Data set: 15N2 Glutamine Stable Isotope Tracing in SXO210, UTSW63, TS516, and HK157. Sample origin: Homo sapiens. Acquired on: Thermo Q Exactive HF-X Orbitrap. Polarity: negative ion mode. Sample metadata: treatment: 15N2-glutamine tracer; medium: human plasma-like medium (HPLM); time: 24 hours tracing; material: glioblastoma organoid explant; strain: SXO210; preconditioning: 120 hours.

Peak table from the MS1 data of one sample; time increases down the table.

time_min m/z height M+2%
8.50 337.063 1.6e5 -
8.50 307.074 1.0e5 -
8.50 250.019 7.2e4 -
8.50 156.994 7.1e4 -
8.50 138.029 4.7e4 -
8.52 157.123 4.0e5 -
8.52 228.049 2.7e5 -
8.52 353.037 2.5e5 -
8.52 375.019 2.1e5 -
8.52 331.055 1.6e5 -
8.52 204.004 1.6e5 -
8.52 241.960 1.1e5 -
8.52 225.986 9.2e4 -
8.52 218.986 8.0e4 -
8.52 135.045 7.9e4 -
8.54 127.015 2.7e5 -
8.54 250.031 2.3e5 -
8.54 114.056 1.3e5 -
8.54 147.043 1.1e5 -
8.54 147.946 1.1e5 -
8.54 353.066 9.9e4 -
8.54 241.217 6.2e4 -
8.55 136.040 6.1e4 -
8.55 238.108 5.6e4 -
8.55 113.036 5.0e4 -
8.57 202.072 6.3e5 -
8.57 142.051 2.4e5 -
8.57 198.017 1.3e5 -
8.57 307.074 7.3e4 -
8.57 321.087 7.2e4 -
8.59 77.040 4.2e5 -
8.59 182.043 3.8e5 -
8.59 146.025 2.5e5 -
8.59 116.072 1.7e5 -
8.59 124.004 1.1e5 -
8.59 209.934 5.8e4 -
8.61 121.026 2.7e5 -
8.61 264.046 9.3e4 -
8.61 280.020 7.0e4 -
8.61 132.868 6.8e4 -
8.63 286.912 1.1e5 -
8.63 170.046 1.1e5 -
8.63 94.982 6.9e4 -
8.63 328.925 6.9e4 -
8.63 90.010 5.7e4 -
8.65 209.009 2.2e5 -
8.65 119.011 1.5e5 -
8.65 90.971 1.1e5 -
8.65 119.032 1.1e5 -
8.65 418.901 1.0e5 -
8.65 115.004 1.0e5 -
8.65 197.958 6.2e4 -
8.65 79.957 5.5e4 -
8.67 121.054 5.6e5 -
8.67 142.996 1.5e5 -
8.67 89.026 1.3e5 -
8.67 94.995 1.2e5 -
8.67 201.040 9.8e4 -
8.67 242.985 7.9e4 -
8.67 155.037 7.2e4 -
8.69 231.018 6.3e5 -
8.69 250.948 5.4e4 -
8.69 90.028 4.8e4 -
8.69 119.038 4.8e4 -
8.71 215.067 6.7e5 -
8.71 121.039 1.3e5 -
8.71 134.036 8.0e4 -
8.71 123.056 7.0e4 -
8.71 118.969 6.8e4 -
8.71 237.049 6.6e4 -
8.71 164.728 4.9e4 -
8.73 121.055 6.5e5 -
8.73 351.012 4.6e5 -
8.73 291.083 2.2e5 -
8.73 165.983 2.2e5 -
8.73 366.986 2.1e5 -
8.73 165.040 1.6e5 -
8.73 173.045 1.5e5 -
8.73 116.959 8.3e4 -
8.73 333.023 7.6e4 -
8.73 199.134 7.1e4 -
8.73 309.171 6.0e4 -
8.73 236.918 5.5e4 -
8.75 106.041 7.9e5 -
8.75 83.025 3.1e5 -
8.75 269.004 2.1e5 -
8.75 132.057 1.4e5 -
8.75 99.020 1.2e5 -
8.75 125.035 1.1e5 -
8.75 164.462 7.4e4 -
8.77 144.066 7.9e4 -
8.78 165.024 8.9e5 -
8.78 121.005 6.4e5 -
8.78 77.040 5.6e5 -
8.78 165.028 4.3e5 -
8.78 187.001 3.7e5 -
8.78 121.025 2.4e5 -
8.78 102.064 1.8e5 -
8.78 201.025 1.3e5 -
8.78 80.012 1.1e5 -
8.78 140.986 9.1e4 -
8.78 71.014 7.2e4 -
8.80 353.028 5.5e5 -
8.80 145.050 5.4e5 -
8.80 313.053 2.9e5 -
8.80 158.970 2.0e5 -
8.80 110.025 9.9e4 -
8.80 127.001 8.1e4 -
8.80 150.002 7.6e4 -
8.80 191.056 7.2e4 -
8.80 77.870 6.9e4 -
8.80 104.035 5.4e4 -
8.84 300.049 4.4e5 -
8.84 225.218 3.4e5 -
8.84 165.982 3.2e5 -
8.84 284.978 2.1e5 -
8.84 179.014 1.7e5 -
8.84 84.991 1.2e5 -
8.84 202.975 1.1e5 -
8.84 165.578 1.0e5 -
8.84 96.977 9.9e4 -
8.84 164.463 8.5e4 -
8.84 127.040 7.4e4 -
8.84 94.038 6.3e4 -
8.84 165.604 6.3e4 -
8.84 120.022 6.2e4 -
8.84 139.975 6.1e4 -
8.86 247.022 1.4e5 -
8.86 204.970 1.2e5 -
8.88 165.035 3.9e5 -
8.88 165.000 3.1e5 -
8.88 257.114 2.7e5 -
8.88 297.106 2.5e5 -
8.88 174.992 2.4e5 -
8.88 154.062 1.3e5 -
8.88 313.081 1.2e5 -
8.88 269.212 8.1e4 -
8.88 196.983 7.7e4 -
8.88 164.148 7.4e4 -
8.88 323.037 7.2e4 -
8.90 165.044 1.4e5 -
8.90 222.015 1.3e5 -
8.90 125.024 1.1e5 -
8.90 319.088 9.7e4 -
8.90 121.040 9.1e4 -
8.90 309.171 8.1e4 -
8.90 166.782 7.4e4 -
8.92 121.027 3.0e5 -
8.92 123.036 1.5e5 -
8.92 367.105 1.3e5 -
8.92 112.004 1.0e5 -
8.94 215.033 7.9e5 -
8.94 283.030 4.3e5 -
8.94 361.007 3.0e5 -
8.94 282.033 1.4e5 -
8.94 225.062 1.1e5 -
8.94 187.097 7.7e4 -
8.94 360.011 7.6e4 -
8.94 166.014 7.3e4 -
8.94 76.032 7.3e4 -
8.96 171.006 8.0e5 -
8.96 112.999 4.1e5 -
8.96 78.959 3.6e5 -
8.96 217.030 2.6e5 -
8.96 99.009 1.7e5 -
8.96 220.887 9.7e4 -
8.96 221.012 9.3e4 -
8.98 137.996 1.8e5 -
8.98 261.059 1.1e5 -
9.00 558.064 3.7e5 -
9.00 131.035 3.7e5 -
9.00 229.012 1.3e5 -
9.00 315.041 9.4e4 -
9.00 341.999 9.0e4 -
9.00 165.578 7.4e4 -
9.00 189.040 6.6e4 -
9.02 106.041 7.5e5 -
9.02 174.041 5.2e5 -
9.02 91.030 1.1e5 -
9.02 123.009 7.4e4 -
9.03 121.033 2.6e5 -
9.03 140.035 8.5e4 -
9.03 286.954 7.9e4 -
9.03 238.994 6.7e4 -
9.03 84.009 6.1e4 -
9.03 156.912 6.1e4 -
9.03 155.947 5.8e4 -
9.03 237.124 5.2e4 -
9.03 145.087 4.8e4 -
9.05 155.004 2.7e5 -
9.05 292.946 1.2e5 -
9.05 370.868 1.1e5 -
9.05 240.969 1.0e5 -
9.05 185.082 8.7e4 -
9.05 299.026 7.1e4 -
9.05 130.087 6.7e4 -
9.05 75.028 6.4e4 -
9.05 139.007 5.6e4 -
9.05 440.883 5.1e4 -
9.07 161.045 9.7e5 -
